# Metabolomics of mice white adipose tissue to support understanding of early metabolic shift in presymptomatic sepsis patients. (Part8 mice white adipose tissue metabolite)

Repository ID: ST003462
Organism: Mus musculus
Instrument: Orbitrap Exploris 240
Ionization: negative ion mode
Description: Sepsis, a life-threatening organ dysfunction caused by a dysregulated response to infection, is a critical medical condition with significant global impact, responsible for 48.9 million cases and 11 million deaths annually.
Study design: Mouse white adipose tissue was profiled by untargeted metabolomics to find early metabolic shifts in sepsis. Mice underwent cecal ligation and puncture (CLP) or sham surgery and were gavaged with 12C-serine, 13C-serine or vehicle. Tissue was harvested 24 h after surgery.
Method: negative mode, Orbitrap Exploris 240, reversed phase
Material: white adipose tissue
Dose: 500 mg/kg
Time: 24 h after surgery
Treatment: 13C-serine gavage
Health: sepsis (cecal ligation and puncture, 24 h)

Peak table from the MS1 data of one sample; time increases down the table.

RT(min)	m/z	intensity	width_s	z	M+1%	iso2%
6.79	168.989	1.3e5	3	-	-	-
6.79	138.907	1.3e5	70	-	-	-
6.79	151.884	6.4e4	40	-	-	-
6.79	377.912	5.8e4	3	-	-	-
6.79	210.867	5.8e4	48	-	-	-
6.79	159.066	3.6e4	3	-	-	-
6.79	216.883	3.3e4	44	-	-	-
6.80	929.134	1.5e5	3	3	132	-
6.81	253.919	1.4e5	43	-	-	-
6.83	134.047	3.1e4	38	-	-	-
6.83	330.827	2.8e4	41	-	-	-
6.84	331.036	6.5e4	3	-	-	-
6.84	377.041	5.3e4	4	-	-	-
6.84	250.884	5.0e4	58	-	-	-
6.84	356.984	4.8e4	3	-	-	-
6.84	214.926	3.1e4	54	-	-	-
6.85	236.979	9.2e4	5	-	-	-
6.85	154.974	4.7e4	29	-	-	-
6.87	293.883	1.5e5	3	-	-	-
6.87	349.916	1.4e5	3	-	-	-
6.87	339.888	1.2e5	4	-	-	-
6.87	319.924	5.5e4	3	-	-	-
6.87	302.913	5.5e4	3	-	-	-
6.87	327.862	5.1e4	3	-	-	-
6.87	345.922	5.0e4	3	-	-	-
6.87	355.951	4.9e4	3	-	-	-
6.87	324.920	4.8e4	3	-	-	-
6.87	94.917	3.4e4	70	-	-	-
6.88	179.035	4.3e4	4	-	-	-
6.89	92.920	9.3e4	71	-	-	-
6.89	105.017	2.9e4	22	-	-	-
6.91	289.141	1.6e5	3	-	-	-
6.91	243.135	8.1e4	3	-	-	-
6.91	131.071	6.0e4	5	-	-	-
6.92	195.874	7.9e4	48	-	-	-
6.92	271.929	6.8e4	51	-	-	-
6.92	209.923	3.4e4	23	-	-	-
6.94	119.908	1.1e5	43	-	-	-
6.94	169.925	1.0e5	84	-	-	-
6.94	133.907	8.7e4	19	-	-	-
6.94	158.908	7.6e4	76	-	-	-
6.94	163.897	5.9e4	29	-	-	-
6.94	683.845	4.0e4	3	-	-	-
6.94	121.905	3.5e4	25	-	-	-
6.95	384.175	1.4e5	3	-	-	-
6.95	234.924	1.3e5	58	-	-	-
6.95	333.178	7.5e4	3	-	-	-
6.95	152.978	4.9e4	45	-	-	-
6.95	661.344	4.3e4	3	-	-	-
6.95	222.950	3.6e4	26	-	-	-
6.95	174.908	3.1e4	44	-	-	-
6.95	173.909	3.1e4	45	-	-	-
6.95	330.204	2.9e4	4	-	-	-
6.97	514.325	6.2e4	3	-	-	-
6.97	487.306	3.9e4	3	-	-	-
7.00	752.335	9.3e4	3	-	-	-
7.00	127.076	4.5e4	3	-	-	-
7.00	318.192	4.2e4	2	-	-	-
7.00	342.240	3.0e4	8	-	-	-
7.01	172.098	1.6e5	3	-	-	-
7.01	199.043	6.6e4	3	-	-	-
7.01	103.040	5.0e4	7	-	-	-
7.01	196.025	4.3e4	3	-	-	-
7.01	163.040	4.3e4	3	-	-	-
7.03	180.989	1.4e5	4	-	-	-
7.03	137.024	5.2e4	3	-	-	-
7.04	241.054	3.6e4	3	-	-	-
7.04	158.939	2.8e4	21	-	-	-
7.05	274.112	1.1e5	3	-	-	-
7.05	387.941	1.0e5	3	-	-	-
7.05	334.036	9.6e4	3	-	-	-
7.05	377.912	9.4e4	3	-	-	-
7.05	324.007	7.4e4	3	-	-	-
7.05	157.087	6.3e4	4	-	-	-
7.05	225.008	5.6e4	6	-	-	-
7.05	379.909	4.6e4	2	-	-	-
7.05	348.015	2.9e4	3	-	-	-
7.07	201.113	3.3e4	3	-	-	-
7.07	205.014	2.9e4	39	-	-	-
7.07	241.108	2.9e4	5	-	-	-
7.08	514.325	7.8e4	3	-	-	-
7.08	217.108	5.7e4	3	-	-	-
7.08	487.306	4.6e4	3	-	-	-
7.09	182.989	6.9e4	9	-	-	-
7.09	285.080	6.9e4	3	-	-	-
7.09	101.981	5.7e4	37	-	-	-
7.09	293.996	3.7e4	3	-	-	-
7.10	230.986	1.3e5	3	-	-	-
7.10	294.982	4.8e4	2	-	-	-
7.10	304.025	4.4e4	3	-	-	-
7.14	394.903	8.1e4	21	-	-	-
7.14	102.934	5.4e4	24	-	-	-
7.14	213.015	5.1e4	4	-	-	-
7.16	556.764	2.9e4	52	-	-	-
7.16	193.051	2.8e4	5	-	-	-
7.19	157.087	9.0e4	3	-	-	-
7.19	398.191	6.7e4	3	-	-	-
7.19	151.113	4.2e4	4	-	-	-
7.19	435.172	3.9e4	3	-	-	-
7.19	195.103	3.8e4	4	-	-	-
